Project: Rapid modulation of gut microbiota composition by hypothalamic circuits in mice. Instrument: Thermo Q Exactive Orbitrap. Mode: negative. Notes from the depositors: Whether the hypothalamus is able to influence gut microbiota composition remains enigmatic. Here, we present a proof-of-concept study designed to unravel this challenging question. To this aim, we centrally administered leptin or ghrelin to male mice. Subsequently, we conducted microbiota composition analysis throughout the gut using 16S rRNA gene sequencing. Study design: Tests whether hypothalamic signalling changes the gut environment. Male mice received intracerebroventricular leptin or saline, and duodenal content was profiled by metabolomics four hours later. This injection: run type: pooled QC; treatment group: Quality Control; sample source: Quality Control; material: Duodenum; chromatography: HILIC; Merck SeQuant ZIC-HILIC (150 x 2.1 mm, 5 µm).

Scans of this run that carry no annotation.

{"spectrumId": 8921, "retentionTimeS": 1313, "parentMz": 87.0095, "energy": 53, "mz_array": [87.010, 71.896], "intensity_array": [100, 75]}

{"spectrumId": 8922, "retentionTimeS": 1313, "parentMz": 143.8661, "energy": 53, "mz_array": [120.051, 73.554, 63.242, 56.575, 77.236, 57.215], "intensity_array": [100, 94, 94, 80, 79, 78]}

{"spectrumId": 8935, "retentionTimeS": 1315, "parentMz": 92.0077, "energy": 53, "mz_array": [82.294, 58.881, 88.535, 59.344, 62.044, 74.609], "intensity_array": [100, 94, 94, 93, 92, 90]}

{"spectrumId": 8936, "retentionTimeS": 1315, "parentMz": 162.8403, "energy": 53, "mz_array": [162.841, 61.988, 91.990, 133.060, 55.899], "intensity_array": [100, 16, 5, 4, 3]}

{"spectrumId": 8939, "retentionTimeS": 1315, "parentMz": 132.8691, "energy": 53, "mz_array": [132.869, 68.996, 91.991, 56.033, 104.015, 100.042], "intensity_array": [100, 57, 30, 17, 17, 16]}

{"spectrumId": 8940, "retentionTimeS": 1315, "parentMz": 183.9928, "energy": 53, "mz_array": [68.996, 69.999, 57.976, 113.990, 54.021], "intensity_array": [100, 51, 35, 15, 10]}

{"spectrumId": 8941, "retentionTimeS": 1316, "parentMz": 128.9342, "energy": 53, "mz_array": [84.944, 91.993, 91.988, 94.897, 86.062], "intensity_array": [100, 39, 26, 22, 21]}

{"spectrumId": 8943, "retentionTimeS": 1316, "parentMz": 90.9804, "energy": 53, "mz_array": [51.654, 58.588], "intensity_array": [100, 97]}

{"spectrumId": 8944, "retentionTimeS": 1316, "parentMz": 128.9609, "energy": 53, "mz_array": [84.944, 86.410, 91.990, 86.677, 69.821, 67.017, 52.245, 56.819], "intensity_array": [100, 22, 21, 18, 17, 16, 15, 15]}

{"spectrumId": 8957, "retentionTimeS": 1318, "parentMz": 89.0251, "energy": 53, "mz_array": [89.025, 87.009, 80.078, 58.633, 66.693, 58.381, 61.292, 56.106], "intensity_array": [100, 3, 2, 2, 2, 2, 2, 2]}

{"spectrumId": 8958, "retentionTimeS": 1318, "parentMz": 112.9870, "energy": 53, "mz_array": [68.996, 112.987, 91.992], "intensity_array": [100, 3, 3]}

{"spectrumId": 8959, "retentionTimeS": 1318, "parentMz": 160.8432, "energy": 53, "mz_array": [160.843, 72.365, 63.388, 143.315, 59.470, 78.596, 63.752, 96.584, 57.718, 51.765], "intensity_array": [100, 3, 3, 3, 3, 3, 3, 3, 3, 2]}

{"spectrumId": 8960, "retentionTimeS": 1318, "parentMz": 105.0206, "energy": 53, "mz_array": [59.014, 91.990, 83.055, 55.047], "intensity_array": [100, 12, 7, 7]}

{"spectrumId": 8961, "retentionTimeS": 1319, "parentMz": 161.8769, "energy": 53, "mz_array": [143.866, 161.877, 97.069, 55.006], "intensity_array": [100, 98, 35, 28]}

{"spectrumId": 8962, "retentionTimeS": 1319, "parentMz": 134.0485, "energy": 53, "mz_array": [134.049, 107.038, 91.991, 71.402, 80.374, 55.854, 50.317], "intensity_array": [100, 44, 19, 17, 16, 15, 15]}

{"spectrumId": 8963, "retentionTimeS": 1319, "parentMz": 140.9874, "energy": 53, "mz_array": [73.858, 132.032, 103.537, 68.955, 94.723, 62.712, 55.457], "intensity_array": [100, 92, 85, 84, 76, 71, 67]}

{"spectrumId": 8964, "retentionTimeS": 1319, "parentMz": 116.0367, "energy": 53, "mz_array": [91.991, 113.485, 79.378, 62.061, 59.420], "intensity_array": [100, 53, 47, 43, 39]}

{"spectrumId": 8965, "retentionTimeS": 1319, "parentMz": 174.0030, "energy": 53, "mz_array": [61.988, 91.989, 128.037, 83.090, 91.994, 60.058], "intensity_array": [100, 17, 17, 12, 11, 10]}

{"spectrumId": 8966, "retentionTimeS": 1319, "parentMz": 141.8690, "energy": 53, "mz_array": [91.990, 127.013, 86.043, 114.993], "intensity_array": [100, 80, 73, 68]}

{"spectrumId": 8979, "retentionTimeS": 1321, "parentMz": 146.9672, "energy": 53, "mz_array": [61.988], "intensity_array": [100]}

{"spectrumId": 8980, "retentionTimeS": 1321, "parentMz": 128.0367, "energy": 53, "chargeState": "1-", "mz_array": [128.037, 118.550, 55.810], "intensity_array": [100, 6, 5]}

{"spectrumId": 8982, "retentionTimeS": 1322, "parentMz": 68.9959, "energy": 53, "mz_array": [51.256, 64.006, 55.085, 58.380, 58.895], "intensity_array": [100, 98, 88, 86, 81]}

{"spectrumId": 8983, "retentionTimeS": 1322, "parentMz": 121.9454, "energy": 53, "mz_array": [61.988, 94.031, 91.993, 69.894], "intensity_array": [100, 29, 23, 15]}

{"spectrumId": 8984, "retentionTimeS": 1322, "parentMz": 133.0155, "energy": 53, "mz_array": [68.996, 91.989, 76.276, 51.524, 130.256, 84.275], "intensity_array": [100, 41, 28, 25, 25, 24]}

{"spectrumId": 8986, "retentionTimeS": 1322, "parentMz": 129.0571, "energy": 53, "mz_array": [84.944, 121.122, 59.943, 71.934], "intensity_array": [100, 29, 28, 27]}

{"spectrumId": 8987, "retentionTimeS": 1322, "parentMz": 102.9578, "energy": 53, "mz_array": [81.921, 91.994, 91.989, 59.039, 51.069], "intensity_array": [100, 95, 93, 92, 84]}

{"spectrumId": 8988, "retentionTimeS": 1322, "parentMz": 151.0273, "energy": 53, "mz_array": [151.027, 102.132, 104.296], "intensity_array": [100, 64, 63]}

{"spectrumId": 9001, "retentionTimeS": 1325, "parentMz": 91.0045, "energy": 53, "mz_array": [54.484, 63.712], "intensity_array": [100, 98]}

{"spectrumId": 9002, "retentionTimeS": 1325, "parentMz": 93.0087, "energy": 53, "mz_array": [84.959, 88.987], "intensity_array": [100, 87]}

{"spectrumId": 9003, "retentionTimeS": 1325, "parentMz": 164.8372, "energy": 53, "mz_array": [164.838, 91.991, 78.959, 76.986], "intensity_array": [100, 19, 17, 11]}

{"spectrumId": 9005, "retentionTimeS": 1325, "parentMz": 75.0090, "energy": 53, "mz_array": [75.009, 67.304, 64.034], "intensity_array": [100, 11, 9]}

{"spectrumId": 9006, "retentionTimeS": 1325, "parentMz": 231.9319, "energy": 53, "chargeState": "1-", "mz_array": [61.988, 174.185, 156.018, 177.974, 76.886], "intensity_array": [100, 16, 15, 14, 12]}

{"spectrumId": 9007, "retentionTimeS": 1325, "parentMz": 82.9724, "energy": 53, "mz_array": [51.188, 57.666, 55.465], "intensity_array": [100, 90, 74]}

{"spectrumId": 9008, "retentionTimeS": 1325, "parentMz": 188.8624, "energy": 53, "mz_array": [61.988, 142.870, 124.892, 160.880, 107.109, 102.086, 68.053], "intensity_array": [100, 41, 23, 22, 16, 14, 13]}

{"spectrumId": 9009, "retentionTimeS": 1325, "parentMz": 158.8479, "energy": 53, "mz_array": [158.848, 144.858, 51.632, 84.307, 83.996, 62.849, 92.189], "intensity_array": [100, 60, 54, 51, 50, 50, 44]}

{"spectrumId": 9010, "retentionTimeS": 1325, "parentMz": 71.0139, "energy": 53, "mz_array": [71.014, 60.534], "intensity_array": [100, 12]}

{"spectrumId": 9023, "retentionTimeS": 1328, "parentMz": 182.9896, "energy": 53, "mz_array": [68.996, 112.987], "intensity_array": [100, 23]}

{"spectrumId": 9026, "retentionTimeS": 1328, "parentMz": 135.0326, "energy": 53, "mz_array": [92.026, 135.033, 65.015, 89.025, 66.010, 91.992, 84.066, 68.958], "intensity_array": [100, 37, 31, 21, 12, 7, 5, 5]}

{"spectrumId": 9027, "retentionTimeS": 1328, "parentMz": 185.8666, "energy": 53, "mz_array": [61.988, 139.874, 157.885, 91.992, 143.929, 144.058], "intensity_array": [100, 54, 43, 19, 12, 11]}

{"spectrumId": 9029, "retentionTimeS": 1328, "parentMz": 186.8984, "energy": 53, "mz_array": [61.988, 122.896, 186.899, 91.992, 59.996], "intensity_array": [100, 46, 15, 8, 7]}

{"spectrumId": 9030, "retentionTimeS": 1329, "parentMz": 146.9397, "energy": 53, "mz_array": [61.988], "intensity_array": [100]}

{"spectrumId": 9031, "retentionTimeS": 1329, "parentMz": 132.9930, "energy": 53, "mz_array": [68.996, 51.187, 115.006, 107.157, 91.546, 88.245, 71.475, 55.566], "intensity_array": [100, 31, 28, 28, 25, 25, 24, 23]}

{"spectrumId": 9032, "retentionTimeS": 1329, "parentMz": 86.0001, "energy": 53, "mz_array": [86.000, 85.332], "intensity_array": [100, 33]}

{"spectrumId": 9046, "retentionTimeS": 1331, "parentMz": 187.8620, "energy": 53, "mz_array": [61.988, 141.869, 159.880, 187.862], "intensity_array": [100, 62, 43, 6]}

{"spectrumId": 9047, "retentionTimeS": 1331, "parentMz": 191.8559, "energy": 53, "mz_array": [61.988, 145.864, 163.875, 100.964, 191.857, 126.951, 113.150], "intensity_array": [100, 41, 27, 7, 6, 6, 5]}

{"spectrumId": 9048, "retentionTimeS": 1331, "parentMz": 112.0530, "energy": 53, "mz_array": [112.053, 91.991, 98.928, 60.049], "intensity_array": [100, 13, 10, 8]}

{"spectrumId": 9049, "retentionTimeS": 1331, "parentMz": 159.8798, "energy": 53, "mz_array": [141.869, 61.988, 159.881, 141.861, 150.098, 84.981, 92.898], "intensity_array": [100, 88, 80, 19, 16, 15, 15]}

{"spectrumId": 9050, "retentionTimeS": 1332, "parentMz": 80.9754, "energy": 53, "mz_array": [61.167, 65.642, 62.780], "intensity_array": [100, 77, 75]}

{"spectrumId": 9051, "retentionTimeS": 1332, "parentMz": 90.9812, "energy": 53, "mz_array": [58.558, 58.902], "intensity_array": [100, 92]}

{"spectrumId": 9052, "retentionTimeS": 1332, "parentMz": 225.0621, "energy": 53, "mz_array": [104.929, 61.988, 128.957, 128.124, 123.948, 54.954], "intensity_array": [100, 97, 33, 32, 32, 26]}

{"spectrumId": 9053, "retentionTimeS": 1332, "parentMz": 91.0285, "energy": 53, "mz_array": [72.993, 65.982, 75.227, 62.133, 68.768], "intensity_array": [100, 95, 95, 91, 89]}
